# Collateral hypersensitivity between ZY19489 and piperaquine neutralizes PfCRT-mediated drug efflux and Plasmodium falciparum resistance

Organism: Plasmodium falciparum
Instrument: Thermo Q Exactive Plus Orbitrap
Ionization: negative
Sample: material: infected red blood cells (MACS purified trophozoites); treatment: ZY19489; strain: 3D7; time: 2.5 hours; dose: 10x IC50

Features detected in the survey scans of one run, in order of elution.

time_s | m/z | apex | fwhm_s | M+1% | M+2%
1291 | 436.357 | 6.4e4 | 9 | - | -
1291 | 424.328 | 5.8e4 | 18 | - | -
1292 | 653.304 | 3.1e5 | 5 | 34 | -
1292 | 309.256 | 1.1e5 | 8 | - | -
1292 | 290.214 | 5.9e4 | 11 | - | -
1292 | 429.371 | 5.7e4 | 30 | - | -
1293 | 507.382 | 7.3e4 | 11 | - | -
1293 | 477.312 | 6.7e4 | 14 | - | -
1293 | 510.418 | 5.7e4 | 7 | - | -
1293 | 469.403 | 2.4e5 | 11 | 25 | 16
1293 | 489.279 | 1.2e5 | 5 | 29 | -
1293 | 485.223 | 1.1e5 | 14 | - | -
1293 | 330.267 | 8.2e4 | 8 | - | -
1294 | 487.264 | 1.2e5 | 5 | 34 | -
1294 | 473.398 | 6.6e4 | 11 | - | -
1294 | 410.377 | 5.6e4 | 8 | - | -
1294 | 470.398 | 1.3e5 | 7 | 28 | -
1294 | 332.225 | 1.3e5 | 9 | - | -
1294 | 313.240 | 9.0e4 | 18 | - | -
1294 | 762.588 | 6.3e4 | 76 | - | -
1295 | 355.298 | 5.5e5 | 7 | 21 | -
1295 | 418.294 | 6.2e4 | 5 | - | -
1296 | 401.304 | 4.4e5 | 9 | 23 | -
1296 | 342.266 | 1.7e5 | 7 | - | -
1296 | 485.434 | 1.2e5 | 21 | 30 | -
1296 | 349.251 | 9.7e4 | 6 | - | -
1296 | 448.309 | 7.1e4 | 11 | - | -
1296 | 333.209 | 6.7e4 | 5 | - | -
1296 | 468.335 | 6.2e4 | 6 | - | -
1296 | 556.472 | 5.7e4 | 21 | - | -
1297 | 417.335 | 1.3e5 | 8 | 25 | -
1297 | 500.409 | 9.6e4 | 9 | - | -
1297 | 554.456 | 2.1e5 | 6 | 34 | -
1297 | 552.404 | 7.3e4 | 60 | - | -
1297 | 344.282 | 6.6e4 | 6 | - | -
1297 | 483.275 | 6.6e4 | 5 | - | -
1298 | 357.314 | 1.6e5 | 8 | 24 | -
1298 | 611.156 | 1.2e5 | 5 | 43 | -
1298 | 427.405 | 8.3e4 | 8 | - | -
1298 | 530.411 | 6.4e4 | 5 | - | -
1299 | 271.229 | 4.1e5 | 5 | 18 | -
1300 | 532.420 | 4.1e5 | 6 | - | -
1300 | 463.369 | 1.1e5 | 6 | - | -
1300 | 625.339 | 1.0e5 | 6 | - | -
1300 | 561.408 | 6.1e4 | 5 | - | -
1300 | 428.379 | 5.8e4 | 5 | - | -
1300 | 531.424 | 5.8e4 | 5 | - | -
1300 | 346.261 | 5.7e4 | 11 | - | -
1300 | 855.792 | 3.9e5 | 5 | 50 | 17
1300 | 459.338 | 2.9e5 | 5 | 30 | 36
1300 | 381.233 | 2.2e5 | 5 | 18 | -
1300 | 485.351 | 1.7e5 | 6 | 30 | 25
1300 | 503.425 | 1.5e5 | 6 | 36 | -
1300 | 877.774 | 1.3e5 | 5 | 65 | -
1300 | 759.668 | 9.6e4 | 6 | 52 | -
1300 | 784.517 | 7.9e4 | 51 | 53 | -
1301 | 346.242 | 4.6e5 | 5 | 19 | -
1301 | 390.249 | 2.5e5 | 5 | 14 | -
1301 | 389.253 | 1.3e5 | 5 | - | -
1301 | 345.245 | 1.2e5 | 5 | - | -
1301 | 420.278 | 8.5e4 | 11 | - | -
1301 | 380.213 | 6.1e4 | 4 | - | -
1301 | 405.314 | 5.7e4 | 34 | - | -
1301 | 441.407 | 1.2e5 | 6 | 34 | -
1301 | 366.228 | 6.0e4 | 4 | - | -
1302 | 392.265 | 8.3e4 | 6 | - | -
1302 | 369.303 | 5.9e4 | 14 | - | -
1302 | 456.335 | 5.8e4 | 11 | - | -
1303 | 286.240 | 4.0e5 | 7 | 18 | -
1303 | 339.303 | 2.3e5 | 7 | 23 | -
1303 | 510.429 | 7.3e4 | 6 | - | -
1303 | 348.258 | 7.0e4 | 5 | - | -
1303 | 373.272 | 1.5e5 | 5 | 21 | -
1303 | 451.356 | 1.4e5 | 12 | 29 | -
1303 | 442.367 | 1.4e5 | 6 | 23 | -
1304 | 338.272 | 1.4e5 | 7 | - | -
1304 | 460.292 | 1.1e5 | 8 | - | -
1304 | 395.246 | 1.1e5 | 6 | - | -
1304 | 416.285 | 1.6e5 | 8 | 22 | -
1304 | 596.576 | 1.3e5 | 8 | 38 | -
1305 | 597.307 | 2.8e5 | 6 | 29 | -
1305 | 481.367 | 2.0e5 | 14 | 27 | -
1306 | 457.403 | 3.5e5 | 8 | 31 | -
1306 | 486.393 | 2.6e5 | 42 | 28 | -
1306 | 500.372 | 1.2e5 | 10 | - | -
1306 | 478.319 | 7.2e4 | 5 | - | -
1306 | 452.340 | 7.2e4 | 20 | - | -
1306 | 433.358 | 1.4e5 | 7 | 25 | 29
1306 | 442.316 | 7.2e4 | 7 | - | -
1306 | 425.268 | 6.3e4 | 5 | - | -
1307 | 399.306 | 3.9e5 | 9 | - | -
1307 | 443.313 | 1.4e5 | 8 | 22 | -
1307 | 379.298 | 1.3e5 | 7 | 21 | -
1307 | 474.398 | 5.2e5 | 6 | - | -
1307 | 509.364 | 4.1e5 | 5 | 23 | -
1307 | 519.401 | 2.7e5 | 6 | 27 | -
1307 | 511.450 | 1.6e5 | 21 | - | -
1307 | 425.260 | 1.2e5 | 5 | - | -
1307 | 471.336 | 7.9e4 | 6 | - | -
1307 | 499.341 | 6.5e4 | 7 | - | -
1307 | 827.761 | 6.3e4 | 4 | - | -
1307 | 377.283 | 6.1e4 | 8 | - | -
1308 | 272.224 | 4.3e5 | 5 | 19 | -
1308 | 495.380 | 3.4e5 | 7 | 23 | -
1308 | 518.405 | 1.4e5 | 6 | - | -
1308 | 517.441 | 9.0e4 | 5 | - | -
1308 | 378.249 | 6.3e4 | 4 | - | -
1309 | 455.424 | 4.4e5 | 5 | 31 | -
1309 | 483.346 | 4.2e5 | 6 | 28 | -
1309 | 522.286 | 2.3e5 | 5 | 28 | -
1309 | 359.293 | 1.2e5 | 19 | - | -
1309 | 471.419 | 6.4e4 | 9 | - | -
1309 | 419.292 | 5.7e4 | 10 | - | -
1309 | 554.492 | 2.0e5 | 12 | 36 | -
1309 | 393.351 | 6.9e4 | 24 | - | -
1309 | 614.514 | 5.8e4 | 12 | - | -
1310 | 428.315 | 3.8e5 | 7 | 23 | -
1310 | 295.240 | 6.0e4 | 5 | - | -
1310 | 459.338 | 2.8e5 | 6 | 26 | 31
1310 | 514.380 | 6.2e4 | 8 | - | -
1311 | 431.343 | 2.2e5 | 10 | 26 | 33
1311 | 578.493 | 6.9e4 | 13 | - | -
1312 | 447.363 | 1.5e5 | 5 | 21 | -
1312 | 530.461 | 1.2e5 | 9 | - | -
1312 | 421.322 | 9.3e4 | 5 | - | -
1312 | 559.435 | 7.3e4 | 7 | - | -
1312 | 575.464 | 6.4e4 | 7 | - | -
1312 | 509.434 | 6.2e4 | 12 | - | -
1312 | 531.457 | 4.7e5 | 9 | 30 | 5
1312 | 427.320 | 1.4e5 | 15 | 26 | -
1312 | 565.428 | 9.9e4 | 9 | 36 | -
1312 | 590.469 | 6.1e4 | 10 | - | -
1313 | 304.230 | 1.9e5 | 7 | 19 | -
1313 | 551.443 | 9.0e4 | 7 | - | -
1313 | 529.344 | 8.3e4 | 7 | - | -
1313 | 297.281 | 6.8e4 | 15 | - | -
1313 | 496.378 | 6.0e4 | 7 | - | -
1314 | 299.260 | 1.2e5 | 6 | - | -
1314 | 388.288 | 7.3e4 | 9 | - | -
1314 | 462.349 | 6.8e4 | 39 | - | -
1314 | 808.517 | 6.4e4 | 47 | - | -
1315 | 481.403 | 2.0e5 | 9 | 28 | -
1315 | 365.283 | 9.0e4 | 8 | - | -
1316 | 382.298 | 4.3e5 | 6 | 23 | -
1316 | 427.356 | 6.5e4 | 19 | - | -
1317 | 445.359 | 9.4e4 | 7 | - | -
1317 | 630.526 | 7.0e4 | 12 | 33 | -
1317 | 568.508 | 5.0e5 | 13 | 36 | 6
1317 | 351.223 | 2.7e5 | 5 | 18 | -
1317 | 447.325 | 7.4e4 | 7 | - | -
1318 | 297.245 | 2.3e5 | 6 | 20 | -
1318 | 538.461 | 6.4e4 | 12 | - | -
1318 | 521.398 | 2.0e5 | 6 | 28 | -
1318 | 346.240 | 1.9e5 | 6 | 25 | -
1318 | 408.314 | 1.1e5 | 11 | 28 | -
1318 | 501.357 | 8.8e4 | 6 | - | -
1318 | 334.240 | 7.7e4 | 7 | - | -
1318 | 397.334 | 6.8e4 | 20 | - | -
1319 | 484.378 | 4.2e5 | 7 | 28 | -
1319 | 476.281 | 2.8e5 | 7 | 25 | 33
1319 | 500.325 | 1.5e5 | 7 | 26 | -
1319 | 460.334 | 6.4e4 | 18 | - | -
1320 | 485.362 | 3.7e5 | 7 | 28 | -
1320 | 478.392 | 1.6e5 | 7 | 29 | -
1320 | 492.408 | 3.7e5 | 7 | 32 | -
1320 | 321.212 | 3.5e5 | 5 | 17 | -
1320 | 344.287 | 2.0e5 | 10 | 17 | 82
1320 | 406.346 | 1.9e5 | 10 | 26 | -
1320 | 389.291 | 1.7e5 | 9 | 19 | -
1321 | 379.254 | 1.3e5 | 8 | 21 | -
1321 | 434.293 | 1.3e5 | 8 | 29 | -
1321 | 403.319 | 9.9e4 | 7 | - | -
1321 | 388.294 | 7.7e4 | 8 | - | -
1321 | 374.293 | 6.9e4 | 6 | - | -
1321 | 481.283 | 6.8e4 | 7 | - | -
1321 | 455.351 | 2.7e5 | 8 | 25 | -
1321 | 365.269 | 1.7e5 | 10 | 23 | -
1321 | 444.346 | 1.1e5 | 7 | - | -
1322 | 431.306 | 1.0e5 | 6 | - | -
1323 | 526.461 | 4.6e5 | 11 | 32 | -
1323 | 317.213 | 3.8e5 | 14 | - | -
1323 | 327.255 | 2.7e5 | 18 | 23 | -
1323 | 285.272 | 1.1e5 | 11 | - | -
1323 | 338.272 | 8.3e4 | 7 | - | -
1323 | 343.298 | 6.4e4 | 23 | - | -
1323 | 363.223 | 1.1e5 | 5 | - | -
1323 | 427.375 | 9.4e4 | 3 | - | -
1323 | 336.256 | 8.5e4 | 8 | - | -
1323 | 539.445 | 8.3e4 | 12 | - | -
1324 | 323.272 | 8.3e4 | 17 | - | -
1324 | 502.416 | 7.4e4 | 11 | - | -
1324 | 510.418 | 7.6e4 | 9 | - | -
1324 | 711.665 | 6.1e4 | 5 | 46 | -
1325 | 532.420 | 3.7e5 | 6 | - | -
1325 | 485.351 | 2.0e5 | 7 | 29 | 28
1325 | 503.426 | 1.3e5 | 5 | 33 | -
1325 | 498.356 | 1.2e5 | 8 | - | -
1325 | 463.369 | 9.9e4 | 6 | - | -
1325 | 391.311 | 9.9e4 | 11 | - | -
1325 | 318.217 | 7.9e4 | 13 | - | -
